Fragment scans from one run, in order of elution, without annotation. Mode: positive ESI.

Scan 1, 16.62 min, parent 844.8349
(57.066 41)
(73.061 21)
(133.071 85)
(133.084 63)
(201.054 47)
(341.303 26)
(397.419 38)
(419.178 50)
(419.395 942)
(419.994 24)
(420.399 807)
(421.357 44)
(421.408 45)
(423.312 19)
(426.448 28)
(447.427 936)
(448.430 1000)
(449.435 42)
(478.392 24)
(509.396 18)
(538.104 17)
(629.531 22)

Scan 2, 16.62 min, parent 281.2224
(59.029 215)
(66.028 460)
(87.982 510)
(90.979 543)
(96.042 527)
(111.115 578)
(127.107 113)
(134.941 383)
(137.131 375)
(151.029 907)
(151.072 280)
(174.961 479)
(175.147 481)
(181.963 837)
(211.079 53)
(221.204 363)
(230.911 214)
(234.955 377)
(263.232 162)
(281.226 1000)

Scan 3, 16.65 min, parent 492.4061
(64.975 12)
(95.085 7)
(138.090 9)
(149.060 7)
(167.073 13)
(224.061 6)
(265.162 7)
(340.339 6)
(419.347 5)
(447.333 6)
(461.146 6)
(461.376 9)
(475.320 6)
(475.410 25)
(477.350 6)
(492.404 1000)

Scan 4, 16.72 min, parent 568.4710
(57.070 102)
(89.058 39)
(91.053 25)
(135.080 140)
(144.078 25)
(184.072 60)
(191.142 1000)
(198.220 28)
(205.121 408)
(206.126 26)
(269.111 29)
(271.133 28)
(285.146 32)
(327.194 87)
(341.014 26)
(365.246 133)
(383.259 46)
(449.833 29)
(479.227 34)
(493.216 23)
(505.253 60)
(523.231 23)

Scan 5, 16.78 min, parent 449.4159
(58.064 22)
(236.198 1000)
(237.195 22)
(331.380 26)
(377.322 41)
(386.054 50)
(416.824 30)
(417.300 65)
(418.003 17)
(418.152 17)
(431.243 24)
(431.417 20)
(434.284 32)
(446.832 17)

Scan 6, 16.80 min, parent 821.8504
(130.158 68)
(186.219 13)
(214.253 24)
(242.281 18)
(386.089 18)
(397.414 989)
(398.418 120)
(423.367 15)
(425.445 1000)
(426.451 113)
(580.421 11)

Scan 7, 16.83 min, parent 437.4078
(189.158 8)
(373.197 6)
(384.331 6)
(404.908 20)
(405.109 7)
(405.410 15)
(413.029 14)
(418.972 11)
(419.274 14)
(428.290 10)
(434.703 7)
(437.408 1000)

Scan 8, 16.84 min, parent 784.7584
(59.047 12)
(89.060 18)
(226.116 10)
(355.232 12)
(359.023 12)
(359.307 26)
(360.210 10)
(360.322 177)
(361.325 16)
(436.422 16)
(447.426 1000)
(448.207 13)
(448.430 155)
(452.714 10)
(468.298 11)
(572.703 28)
(584.280 11)
(770.366 26)

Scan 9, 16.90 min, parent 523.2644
(57.068 24)
(67.053 23)
(100.110 11)
(101.071 29)
(139.984 22)
(164.010 34)
(195.051 20)
(196.048 35)
(214.251 12)
(217.090 35)
(226.086 20)
(226.251 17)
(301.138 14)
(349.305 20)
(359.178 22)
(392.266 22)
(398.235 11)
(427.820 15)
(463.276 15)
(478.217 10)
(485.137 26)
(523.266 1000)

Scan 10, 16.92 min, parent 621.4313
(62.038 15)
(151.149 49)
(335.120 17)
(340.342 8)
(383.143 6)
(395.272 17)
(404.689 49)
(447.422 8)
(477.314 7)
(566.162 19)
(576.328 5)
(577.344 7)
(589.124 31)
(589.331 11)
(589.365 32)
(590.284 35)
(605.133 42)
(621.431 1000)

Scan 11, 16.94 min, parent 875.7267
(425.443 31)
(447.427 26)
(448.430 30)
(449.358 1000)
(450.361 370)
(450.435 17)
(451.365 125)
(451.458 38)
(497.539 13)

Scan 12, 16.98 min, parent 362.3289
(71.084 270)
(89.059 156)
(114.097 93)
(143.090 250)
(193.098 251)
(193.159 18)
(244.163 105)
(248.875 267)
(248.908 37)
(251.047 648)
(267.999 130)
(296.172 591)
(296.248 34)
(362.331 1000)

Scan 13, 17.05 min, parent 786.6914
(67.012 11)
(73.064 13)
(184.074 19)
(198.041 10)
(296.153 12)
(360.322 19)
(361.136 10)
(361.325 53)
(362.327 15)
(425.445 92)
(447.426 154)
(448.430 278)
(449.359 1000)
(449.432 217)
(450.364 113)

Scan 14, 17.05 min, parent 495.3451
(104.106 9)
(184.068 20)
(225.097 12)
(383.214 7)
(463.102 9)
(463.356 9)
(463.874 11)
(464.944 5)
(465.087 8)
(493.154 18)
(495.341 1000)

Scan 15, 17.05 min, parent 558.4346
(90.974 6)
(153.091 11)
(176.136 6)
(243.104 6)
(256.264 259)
(257.262 11)
(353.721 8)
(397.383 6)
(411.154 10)
(422.290 6)
(449.348 5)
(457.281 6)
(486.241 6)
(523.351 6)
(527.228 8)
(558.434 1000)

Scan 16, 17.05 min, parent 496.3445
(184.073 58)
(225.092 6)
(226.100 7)
(283.173 14)
(360.320 12)
(433.135 8)
(446.856 6)
(449.885 7)
(451.450 11)
(463.844 11)
(464.271 12)
(478.309 7)
(479.855 10)
(480.775 10)
(496.344 1000)

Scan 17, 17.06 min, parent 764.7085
(57.068 55)
(58.073 12)
(71.086 42)
(97.064 13)
(97.099 19)
(111.114 12)
(113.131 23)
(185.117 1000)
(185.172 20)
(186.120 20)
(203.127 66)
(205.189 12)
(297.236 19)
(338.339 16)
(407.354 10)
(425.444 244)
(426.448 539)
(427.373 29)
(427.451 335)
(428.250 13)
(524.824 14)

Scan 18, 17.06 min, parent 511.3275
(71.083 71)
(86.097 30)
(87.097 82)
(89.057 25)
(109.101 37)
(184.073 51)
(184.091 27)
(223.064 57)
(227.086 36)
(230.993 82)
(241.074 899)
(242.075 102)
(305.727 56)
(339.291 25)
(353.197 1000)
(353.267 25)
(353.865 29)
(354.205 88)
(371.207 54)
(387.260 39)
(433.259 33)
(511.328 185)

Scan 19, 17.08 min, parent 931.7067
(296.673 7)
(507.270 402)
(507.431 11)
(508.274 23)
(689.408 12)
(931.708 1000)

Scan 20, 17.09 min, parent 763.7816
(57.068 20)
(71.084 36)
(102.127 18)
(159.191 12)
(185.115 139)
(186.225 16)
(214.251 25)
(297.242 26)
(425.445 683)
(426.448 1000)
(427.447 33)

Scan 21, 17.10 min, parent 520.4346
(57.033 10)
(57.069 46)
(71.084 18)
(95.085 28)
(97.098 11)
(99.077 11)
(138.090 334)
(139.095 22)
(184.073 1000)
(184.140 15)
(185.077 41)
(205.092 20)
(267.268 14)
(285.275 14)
(383.351 196)
(520.435 219)

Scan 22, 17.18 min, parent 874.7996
(448.440 10)
(449.359 896)
(449.440 24)
(450.361 111)
(483.316 13)
(874.797 1000)

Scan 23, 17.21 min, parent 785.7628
(71.086 65)
(80.946 35)
(155.104 28)
(184.109 26)
(272.088 19)
(309.113 45)
(357.143 30)
(358.128 24)
(359.232 60)
(360.322 194)
(360.364 31)
(361.321 109)
(413.699 52)
(446.498 17)
(447.428 746)
(448.430 1000)
(449.359 697)
(449.433 58)
(521.262 15)
(565.335 19)
(644.473 24)
(710.809 73)

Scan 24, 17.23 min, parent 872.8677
(104.104 14)
(357.108 7)
(425.444 28)
(447.429 35)
(448.433 40)
(449.359 536)
(449.658 8)
(449.847 8)
(450.361 32)
(451.369 8)
(629.446 25)
(722.385 7)
(872.866 1000)

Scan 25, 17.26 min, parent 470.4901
(56.049 26)
(58.065 153)
(71.084 57)
(83.072 28)
(85.101 29)
(89.059 31)
(98.098 169)
(119.070 27)
(129.071 25)
(130.157 51)
(133.086 48)
(159.117 25)
(178.115 40)
(197.173 39)
(225.098 33)
(242.281 49)
(270.241 31)
(285.173 38)
(329.172 38)
(425.446 1000)
(443.162 25)
(452.427 61)

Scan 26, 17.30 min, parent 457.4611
(279.171 6)
(357.214 11)
(402.231 13)
(422.371 9)
(425.291 20)
(426.206 6)
(433.802 6)
(441.964 10)
(457.460 1000)

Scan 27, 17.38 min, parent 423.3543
(239.152 5)
(329.687 7)
(332.297 7)
(367.306 5)
(367.333 10)
(377.284 7)
(391.325 9)
(407.330 5)
(423.355 1000)

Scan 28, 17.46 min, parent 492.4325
(107.047 46)
(167.072 37)
(219.053 19)
(307.106 18)
(348.138 31)
(363.228 21)
(394.404 14)
(419.354 45)
(433.260 16)
(435.303 39)
(447.343 92)
(456.974 25)
(460.365 14)
(461.342 32)
(470.273 17)
(474.887 14)
(475.297 63)
(475.358 28)
(475.412 284)
(475.895 14)
(477.394 27)
(492.437 1000)

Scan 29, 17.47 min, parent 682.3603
(71.087 327)
(81.071 214)
(135.114 122)
(139.078 173)
(240.095 162)
(270.238 255)
(297.273 174)
(349.147 169)
(383.187 139)
(397.412 310)
(398.415 178)
(425.446 174)
(426.450 177)
(485.399 196)
(509.184 217)
(525.166 150)
(581.241 1000)
(594.273 198)
(637.301 865)
(638.300 185)
(643.297 138)
(650.343 141)

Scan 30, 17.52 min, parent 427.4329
(71.083 10)
(99.062 9)
(185.117 10)
(283.281 9)
(315.251 46)
(339.343 53)
(357.351 12)
(395.406 116)
(396.409 15)
(409.710 7)
(413.342 7)
(413.411 8)
(420.039 11)
(427.432 1000)

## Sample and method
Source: Mus musculus
Acquired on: 6545 Q-TOF LC/MS
Sample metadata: treatment: sham (no EV treatment); health: ARDS model; latitude and longitude as deposited: 40.00 N, 83.02 W; material: bronchoalveolar lavage fluid; extract: chloroform-methanol-water (1:3:1)
Data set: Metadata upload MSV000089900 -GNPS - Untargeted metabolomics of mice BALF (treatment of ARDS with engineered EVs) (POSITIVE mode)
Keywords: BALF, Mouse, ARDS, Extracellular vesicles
